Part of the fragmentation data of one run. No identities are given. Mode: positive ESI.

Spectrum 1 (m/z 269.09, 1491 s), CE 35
m/z | Height
:--- | :---
109.886 | 5
122.949 | 3
136.984 | 100
173.092 | 4
197.226 | 6
223.137 | 10
225.141 | 4
227.757 | 29
251.212 | 21

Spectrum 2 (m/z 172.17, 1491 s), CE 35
m/z | Height
:--- | :---
71.014 | 6
85.086 | 14
108.897 | 4
109.847 | 6
112.971 | 7
121.034 | 10
125.973 | 3
144.002 | 30
144.901 | 6
148.832 | 13
151.045 | 3
153.914 | 100
162.916 | 50

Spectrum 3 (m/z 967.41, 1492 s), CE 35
m/z | Height
:--- | :---
633.609 | 100
670.845 | 64
744.775 | 18

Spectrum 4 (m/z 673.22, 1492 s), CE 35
m/z | Height
:--- | :---
403.042 | 35
509.126 | 17
574.877 | 29
610.635 | 89
659.646 | 12
661.886 | 100

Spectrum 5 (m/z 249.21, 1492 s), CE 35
m/z | Height
:--- | :---
103.908 | 5
114.840 | 32
165.012 | 4
172.991 | 100
174.862 | 7
177.055 | 2
190.985 | 2
193.085 | 4
203.034 | 3
204.120 | 5
220.911 | 3
225.909 | 7
231.025 | 16
232.124 | 3

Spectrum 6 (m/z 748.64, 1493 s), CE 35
m/z | Height
:--- | :---
406.045 | 9
451.261 | 9
583.308 | 6
639.706 | 22
642.308 | 11
650.210 | 11
652.951 | 9
677.156 | 17
693.392 | 14
703.817 | 7
710.118 | 4
724.193 | 100
730.704 | 14
731.691 | 27

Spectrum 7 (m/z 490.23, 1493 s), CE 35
m/z | Height
:--- | :---
361.237 | 2
429.217 | 3
472.304 | 100
481.818 | 4

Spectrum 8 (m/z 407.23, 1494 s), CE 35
m/z | Height
:--- | :---
187.808 | 4
213.140 | 100
232.128 | 3
304.906 | 5
310.234 | 71
317.308 | 3
350.283 | 4
361.153 | 17
378.836 | 10
385.960 | 6
386.972 | 15
389.016 | 19
392.718 | 3
399.164 | 13

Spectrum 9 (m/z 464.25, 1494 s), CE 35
m/z | Height
:--- | :---
252.156 | 3
270.232 | 5
271.243 | 3
310.177 | 100
349.262 | 12
367.320 | 3
392.163 | 4
446.230 | 7
447.226 | 2
452.196 | 3

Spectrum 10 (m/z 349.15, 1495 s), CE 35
m/z | Height
:--- | :---
136.093 | 2
137.013 | 5
331.227 | 100

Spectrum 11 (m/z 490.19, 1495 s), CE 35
m/z | Height
:--- | :---
163.002 | 3
310.179 | 3
360.222 | 2
361.218 | 3
401.398 | 2
435.677 | 2
472.203 | 100

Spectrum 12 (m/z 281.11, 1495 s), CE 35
m/z | Height
:--- | :---
120.040 | 100
136.007 | 3
181.957 | 5
183.121 | 2
235.098 | 6
239.811 | 4
245.213 | 2
263.089 | 17
263.899 | 4
265.180 | 5

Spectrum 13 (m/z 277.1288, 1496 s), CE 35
m/z | Height
:--- | :---
109.928 | 11
156.085 | 10
192.012 | 7
210.055 | 2
215.114 | 10
231.101 | 87
235.151 | 7
259.089 | 100

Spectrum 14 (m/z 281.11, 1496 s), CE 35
m/z | Height
:--- | :---
120.058 | 100
134.020 | 3
135.983 | 4
182.122 | 4
213.878 | 3
235.254 | 7
239.955 | 3
263.077 | 33
264.174 | 11
265.091 | 6
271.821 | 8

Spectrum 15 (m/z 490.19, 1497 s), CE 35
m/z | Height
:--- | :---
166.074 | 2
310.120 | 4
472.202 | 100

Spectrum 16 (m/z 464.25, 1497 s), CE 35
m/z | Height
:--- | :---
213.260 | 7
273.796 | 2
310.271 | 100
317.968 | 2
335.186 | 6
349.193 | 10
367.351 | 3
413.461 | 2
419.267 | 4
432.432 | 4
446.194 | 5
450.340 | 5

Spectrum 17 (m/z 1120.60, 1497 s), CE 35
m/z | Height
:--- | :---
580.817 | 13
878.411 | 100
927.131 | 41
982.534 | 30
1101.658 | 53

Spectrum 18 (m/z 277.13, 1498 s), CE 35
m/z | Height
:--- | :---
109.967 | 13
137.863 | 3
156.068 | 6
192.083 | 7
210.087 | 2
215.097 | 10
231.208 | 77
235.236 | 7
259.066 | 100

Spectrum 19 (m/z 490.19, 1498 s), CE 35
m/z | Height
:--- | :---
310.007 | 3
361.214 | 3
472.288 | 100

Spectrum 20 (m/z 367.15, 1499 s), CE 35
m/z | Height
:--- | :---
201.975 | 5
204.939 | 6
213.188 | 10
229.100 | 62
230.092 | 11
247.042 | 100
271.066 | 34
276.130 | 4
296.300 | 6
321.338 | 6
331.203 | 30
332.053 | 5
349.205 | 50
350.209 | 19

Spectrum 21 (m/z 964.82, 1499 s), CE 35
m/z | Height
:--- | :---
625.351 | 100
754.480 | 12
799.350 | 49
946.584 | 36
951.805 | 9

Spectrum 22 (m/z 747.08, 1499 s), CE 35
m/z | Height
:--- | :---
347.863 | 36
439.120 | 11
490.148 | 14
515.487 | 14
529.094 | 6
565.969 | 19
576.444 | 58
612.472 | 13
615.476 | 38
649.039 | 51
705.819 | 100
711.441 | 16

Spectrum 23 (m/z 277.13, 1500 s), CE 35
m/z | Height
:--- | :---
109.984 | 12
156.081 | 10
192.097 | 7
210.039 | 3
215.057 | 10
231.089 | 94
235.285 | 5
259.062 | 100
267.958 | 3

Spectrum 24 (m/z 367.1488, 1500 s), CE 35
m/z | Height
:--- | :---
187.987 | 5
202.070 | 4
205.006 | 8
229.182 | 30
229.993 | 11
247.048 | 100
271.147 | 25
276.092 | 10
296.098 | 5
302.716 | 4
313.329 | 7
331.227 | 16
349.410 | 36
350.165 | 11

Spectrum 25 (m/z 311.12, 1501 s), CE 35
m/z | Height
:--- | :---
194.961 | 5
213.178 | 8
293.168 | 100

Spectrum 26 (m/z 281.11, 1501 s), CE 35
m/z | Height
:--- | :---
120.009 | 100
133.856 | 2
182.030 | 10
235.025 | 5
240.017 | 3
263.159 | 18
264.102 | 4
272.174 | 5
275.065 | 3

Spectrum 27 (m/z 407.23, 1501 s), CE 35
m/z | Height
:--- | :---
194.923 | 10
213.122 | 100
226.949 | 3
271.093 | 3
302.340 | 3
310.209 | 85
326.713 | 4
331.394 | 6
360.282 | 9
362.142 | 2
382.307 | 8
387.443 | 11
389.204 | 10
389.936 | 3

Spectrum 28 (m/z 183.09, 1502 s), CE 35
m/z | Height
:--- | :---
128.969 | 6
141.883 | 41
146.885 | 51
164.908 | 100

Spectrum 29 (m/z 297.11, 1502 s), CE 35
m/z | Height
:--- | :---
182.125 | 9
237.133 | 5
251.193 | 23
261.128 | 20
262.125 | 13
279.093 | 100
281.261 | 4

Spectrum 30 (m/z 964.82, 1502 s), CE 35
m/z | Height
:--- | :---
435.980 | 100
606.823 | 20
625.300 | 17
683.954 | 9
721.098 | 19
727.972 | 27
754.105 | 54
792.089 | 38
835.607 | 100
863.613 | 49
887.298 | 12

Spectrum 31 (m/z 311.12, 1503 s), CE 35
m/z | Height
:--- | :---
194.972 | 3
213.195 | 6
214.190 | 3
293.122 | 100

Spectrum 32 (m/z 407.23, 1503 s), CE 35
m/z | Height
:--- | :---
213.084 | 100
260.920 | 3
277.089 | 4
278.047 | 2
299.215 | 2
310.197 | 73
318.815 | 3
332.688 | 9
346.661 | 9
376.839 | 11
389.230 | 6
397.889 | 11

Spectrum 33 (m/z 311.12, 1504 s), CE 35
m/z | Height
:--- | :---
196.046 | 2
213.209 | 4
293.243 | 100
296.300 | 3

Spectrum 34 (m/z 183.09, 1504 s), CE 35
m/z | Height
:--- | :---
129.000 | 11
141.936 | 41
146.923 | 45
164.894 | 100

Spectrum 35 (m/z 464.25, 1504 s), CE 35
m/z | Height
:--- | :---
212.840 | 2
252.206 | 7
310.155 | 100
349.389 | 11

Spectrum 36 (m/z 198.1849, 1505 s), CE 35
m/z | Height
:--- | :---
78.969 | 24
82.899 | 83
93.071 | 100
94.968 | 74
96.882 | 62
109.865 | 18
111.060 | 35
114.124 | 23
120.958 | 40
128.037 | 25
142.077 | 22
155.051 | 36
158.017 | 20
180.059 | 53

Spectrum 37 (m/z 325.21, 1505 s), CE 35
m/z | Height
:--- | :---
212.180 | 2
268.229 | 24
269.167 | 100
288.883 | 2
304.075 | 3
307.107 | 8
309.837 | 2

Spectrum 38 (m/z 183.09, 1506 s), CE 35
m/z | Height
:--- | :---
128.947 | 10
141.885 | 47
146.822 | 52
164.924 | 100

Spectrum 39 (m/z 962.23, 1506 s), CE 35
m/z | Height
:--- | :---
345.096 | 41
491.696 | 34
710.310 | 52
815.512 | 47
847.042 | 100

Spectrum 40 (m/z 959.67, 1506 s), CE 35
m/z | Height
:--- | :---
707.777 | 47
800.196 | 97
898.250 | 100

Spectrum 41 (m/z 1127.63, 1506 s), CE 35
m/z | Height
:--- | :---
494.756 | 73
831.018 | 67
959.479 | 55
1091.067 | 100

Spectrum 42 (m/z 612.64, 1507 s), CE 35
m/z | Height
:--- | :---
254.257 | 54
396.116 | 90
446.755 | 35
490.063 | 44
491.496 | 34
498.721 | 100
499.559 | 59
539.099 | 40
567.035 | 78
569.231 | 57
580.773 | 37
594.119 | 33
595.152 | 45
602.824 | 64

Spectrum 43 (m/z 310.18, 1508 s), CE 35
m/z | Height
:--- | :---
116.022 | 7
125.869 | 32
166.029 | 3
167.026 | 4
195.021 | 50
213.143 | 100
252.152 | 6
264.039 | 8
270.128 | 4
274.102 | 5
283.053 | 4
292.055 | 34
293.088 | 3
301.120 | 13

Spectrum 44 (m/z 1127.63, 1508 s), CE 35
m/z | Height
:--- | :---
633.423 | 11
793.477 | 100

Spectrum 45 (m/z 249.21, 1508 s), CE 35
m/z | Height
:--- | :---
96.989 | 3
103.933 | 3
172.980 | 100
174.850 | 2
203.151 | 3
207.755 | 3
230.962 | 16
231.944 | 4
240.013 | 6

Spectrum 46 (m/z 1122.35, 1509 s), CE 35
m/z | Height
:--- | :---
367.788 | 100
891.242 | 22

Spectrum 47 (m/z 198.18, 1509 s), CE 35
m/z | Height
:--- | :---
69.009 | 32
80.923 | 46
82.949 | 100
94.919 | 36
96.970 | 73
100.021 | 39
106.948 | 94
114.019 | 32
121.013 | 40
127.949 | 53
135.030 | 29
162.994 | 45
170.185 | 32
180.080 | 73

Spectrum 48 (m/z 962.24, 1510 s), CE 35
m/z | Height
:--- | :---
702.387 | 100
718.360 | 44
782.104 | 22
799.812 | 85
847.630 | 11
880.485 | 92
925.704 | 49

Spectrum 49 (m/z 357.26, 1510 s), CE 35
m/z | Height
:--- | :---
174.104 | 2
191.136 | 34
213.088 | 2
221.186 | 19
327.259 | 19
339.322 | 100
346.085 | 10
348.332 | 5

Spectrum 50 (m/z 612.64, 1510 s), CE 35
m/z | Height
:--- | :---
339.418 | 21
342.044 | 100
352.335 | 23
366.370 | 24
376.258 | 94
392.799 | 84
447.089 | 42

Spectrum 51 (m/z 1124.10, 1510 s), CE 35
m/z | Height
:--- | :---
447.541 | 33
992.034 | 26
1026.049 | 77
1105.943 | 100

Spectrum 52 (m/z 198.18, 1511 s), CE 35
m/z | Height
:--- | :---
92.940 | 34
94.896 | 37
96.977 | 100
106.888 | 95
111.087 | 42
114.008 | 48
120.977 | 80
128.065 | 33
151.957 | 66
155.982 | 41
156.834 | 60
163.086 | 37
180.022 | 79
181.133 | 39

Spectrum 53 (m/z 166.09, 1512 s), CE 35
m/z | Height
:--- | :---
119.941 | 100
148.891 | 9

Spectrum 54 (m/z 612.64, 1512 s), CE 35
m/z | Height
:--- | :---
230.786 | 58
280.273 | 21
355.027 | 33
357.174 | 48
422.215 | 30
431.909 | 94
448.276 | 11
484.016 | 34
498.474 | 100
526.308 | 25
539.802 | 41
550.125 | 63
576.682 | 30
594.169 | 79

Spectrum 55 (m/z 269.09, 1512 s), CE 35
m/z | Height
:--- | :---
120.988 | 9
136.955 | 100
162.928 | 6
170.951 | 11
227.834 | 8
251.093 | 14

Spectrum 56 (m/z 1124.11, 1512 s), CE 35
m/z | Height
:--- | :---
915.033 | 100

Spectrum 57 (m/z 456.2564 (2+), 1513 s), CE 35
m/z | Height
:--- | :---
254.182 | 30
310.125 | 21
350.258 | 19
350.876 | 11
398.791 | 100
399.417 | 28
407.190 | 22
438.153 | 12
447.418 | 30
505.353 | 24
602.454 | 44
658.340 | 71
659.409 | 11
699.590 | 24

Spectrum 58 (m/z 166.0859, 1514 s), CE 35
m/z | Height
:--- | :---
119.931 | 100
148.971 | 11

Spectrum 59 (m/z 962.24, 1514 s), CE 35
m/z | Height
:--- | :---
669.388 | 72
715.944 | 99
918.751 | 100

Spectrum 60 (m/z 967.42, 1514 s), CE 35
m/z | Height
:--- | :---
967.502 | 100

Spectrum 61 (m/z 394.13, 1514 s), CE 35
m/z | Height
:--- | :---
229.945 | 5
248.029 | 13
265.028 | 100
319.207 | 5
376.018 | 2
384.990 | 3

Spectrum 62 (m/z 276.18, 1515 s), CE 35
m/z | Height
:--- | :---
97.000 | 16
114.868 | 100
198.961 | 30
204.165 | 4
216.808 | 3
229.856 | 4
234.855 | 5
250.930 | 3
256.785 | 4
258.161 | 22
259.180 | 4
266.918 | 12
268.312 | 3
270.179 | 8

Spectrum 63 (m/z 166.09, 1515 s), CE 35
m/z | Height
:--- | :---
119.921 | 100
148.953 | 8

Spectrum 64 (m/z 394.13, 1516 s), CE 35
m/z | Height
:--- | :---
161.955 | 2
230.082 | 7
247.082 | 6
248.119 | 9
265.072 | 100
319.186 | 4
376.359 | 5

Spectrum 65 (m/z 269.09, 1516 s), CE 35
m/z | Height
:--- | :---
94.876 | 3
115.132 | 6
134.893 | 4
136.951 | 100
213.199 | 7
225.119 | 4
227.262 | 15
235.066 | 6
239.116 | 6
241.042 | 6
251.182 | 51
252.121 | 10
256.807 | 5
260.799 | 7

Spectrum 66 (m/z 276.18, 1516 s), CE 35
m/z | Height
:--- | :---
114.877 | 100
144.134 | 5
199.070 | 25
201.025 | 2
217.185 | 6
230.132 | 5
234.903 | 7
240.071 | 5
252.814 | 3
258.119 | 12
259.057 | 2

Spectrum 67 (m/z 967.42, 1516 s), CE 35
m/z | Height
:--- | :---
805.574 | 22
878.665 | 100

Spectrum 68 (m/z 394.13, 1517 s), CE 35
m/z | Height
:--- | :---
229.955 | 3
247.937 | 10
265.082 | 100
319.144 | 4
387.680 | 2

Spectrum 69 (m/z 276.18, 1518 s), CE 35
m/z | Height
:--- | :---
84.871 | 3
114.968 | 100
144.132 | 12
199.095 | 35
201.015 | 3
257.140 | 2
258.183 | 19
259.145 | 6

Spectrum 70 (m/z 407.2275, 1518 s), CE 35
m/z | Height
:--- | :---
194.841 | 6
213.058 | 85
214.161 | 100
227.185 | 6
243.905 | 6
252.270 | 5
310.247 | 43
311.366 | 67
341.754 | 8
390.063 | 13
391.115 | 7
399.321 | 42
400.476 | 10
405.668 | 3

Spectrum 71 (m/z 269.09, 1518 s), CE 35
m/z | Height
:--- | :---
136.959 | 100
153.159 | 3
167.126 | 4
182.074 | 8
209.111 | 3
227.118 | 6
227.822 | 5
234.205 | 4
244.822 | 5
245.923 | 6
249.223 | 6
251.127 | 23
252.077 | 5
260.736 | 3

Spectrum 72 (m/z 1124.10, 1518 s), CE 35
m/z | Height
:--- | :---
502.895 | 19
726.837 | 43
780.320 | 63
816.085 | 100
999.723 | 21

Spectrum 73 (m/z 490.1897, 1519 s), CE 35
m/z | Height
:--- | :---
310.221 | 3
472.181 | 100

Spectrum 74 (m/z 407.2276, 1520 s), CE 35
m/z | Height
:--- | :---
116.046 | 12
194.824 | 7
213.127 | 73
214.079 | 100
261.065 | 31
264.271 | 4
279.180 | 13
310.171 | 32
311.243 | 84
315.193 | 4
322.191 | 5
332.753 | 18
361.987 | 7
390.354 | 21

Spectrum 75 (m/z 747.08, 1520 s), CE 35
m/z | Height
:--- | :---
255.127 | 18
284.251 | 49
490.340 | 21
553.270 | 100
717.627 | 66

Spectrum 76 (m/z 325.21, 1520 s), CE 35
m/z | Height
:--- | :---
268.171 | 26
269.210 | 100
303.261 | 3

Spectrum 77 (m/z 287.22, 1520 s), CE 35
m/z | Height
:--- | :---
131.917 | 11
186.947 | 17
199.034 | 6
209.009 | 14
213.118 | 6
227.272 | 6
229.246 | 24
241.076 | 9
244.817 | 11
245.920 | 65
258.912 | 31
263.754 | 25
269.026 | 100
269.843 | 29

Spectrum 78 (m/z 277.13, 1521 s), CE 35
m/z | Height
:--- | :---
109.979 | 14
114.842 | 14
137.918 | 3
156.129 | 11
192.107 | 6
199.010 | 3
210.043 | 4
215.126 | 7
231.095 | 88
235.192 | 11
259.060 | 100

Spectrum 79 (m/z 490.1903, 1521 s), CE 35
m/z | Height
:--- | :---
222.040 | 5
310.188 | 10
444.125 | 3
446.448 | 3
472.228 | 100
473.019 | 4

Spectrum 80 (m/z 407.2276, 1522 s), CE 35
m/z | Height
:--- | :---
195.159 | 6
196.091 | 4
213.170 | 100
214.060 | 96
261.082 | 8
310.210 | 33
311.203 | 86
334.926 | 6
360.303 | 5
390.293 | 12
394.781 | 8
396.024 | 12
397.087 | 6
399.125 | 8

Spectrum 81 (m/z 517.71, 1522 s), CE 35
m/z | Height
:--- | :---
226.962 | 22
402.204 | 33
403.111 | 28
420.024 | 61
420.849 | 25
426.668 | 38
459.075 | 72
480.918 | 39
482.073 | 28
496.785 | 65
499.079 | 56
500.336 | 100
505.720 | 61
508.800 | 84

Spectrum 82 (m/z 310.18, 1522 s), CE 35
m/z | Height
:--- | :---
116.009 | 14
125.971 | 7
166.082 | 6
194.998 | 31
213.082 | 100
238.019 | 4
239.192 | 3
252.052 | 8
263.737 | 4
268.761 | 4
270.283 | 14
276.010 | 3
292.094 | 37
293.265 | 6

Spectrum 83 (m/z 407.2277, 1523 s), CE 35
m/z | Height
:--- | :---
194.977 | 3
213.177 | 100
310.252 | 64

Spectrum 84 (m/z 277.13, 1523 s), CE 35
m/z | Height
:--- | :---
96.969 | 3
109.943 | 14
114.948 | 20
116.065 | 5
137.878 | 3
156.012 | 6
192.062 | 6
198.918 | 2
210.090 | 3
215.156 | 11
231.088 | 85
235.189 | 7
259.091 | 100

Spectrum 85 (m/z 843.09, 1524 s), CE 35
m/z | Height
:--- | :---
294.230 | 56
407.020 | 100
427.807 | 29
477.982 | 9
500.185 | 71
509.486 | 45
574.946 | 85
606.134 | 23
667.540 | 34
696.768 | 8
727.511 | 26
741.650 | 24
744.817 | 37
826.318 | 48

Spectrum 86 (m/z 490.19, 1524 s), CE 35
m/z | Height
:--- | :---
472.251 | 100

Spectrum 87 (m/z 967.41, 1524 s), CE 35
m/z | Height
:--- | :---
272.375 | 75
491.382 | 100
799.764 | 25
948.875 | 24

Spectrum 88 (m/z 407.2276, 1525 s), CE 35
m/z | Height
:--- | :---
125.891 | 2
194.937 | 5
213.063 | 100
310.202 | 76
386.798 | 2

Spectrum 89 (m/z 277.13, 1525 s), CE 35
m/z | Height
:--- | :---
110.053 | 9
114.983 | 11
116.038 | 7
156.170 | 6
192.095 | 6
200.202 | 4
201.259 | 2
210.105 | 5
215.006 | 10
231.072 | 59
259.178 | 100
260.178 | 4

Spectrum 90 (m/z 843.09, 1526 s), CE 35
m/z | Height
:--- | :---
519.217 | 46
526.422 | 77
527.454 | 100
586.629 | 18
659.950 | 7
711.537 | 9
716.895 | 28
747.112 | 32
770.777 | 14
798.326 | 12
824.880 | 8

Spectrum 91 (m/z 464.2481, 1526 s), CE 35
m/z | Height
:--- | :---
212.979 | 3
310.174 | 100
349.311 | 4
425.672 | 4
446.144 | 4
453.443 | 3
454.984 | 4

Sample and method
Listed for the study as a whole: food metagenome, blank sample
MS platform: LTQ-FT (Thermo Fisher Scientific)
Sample: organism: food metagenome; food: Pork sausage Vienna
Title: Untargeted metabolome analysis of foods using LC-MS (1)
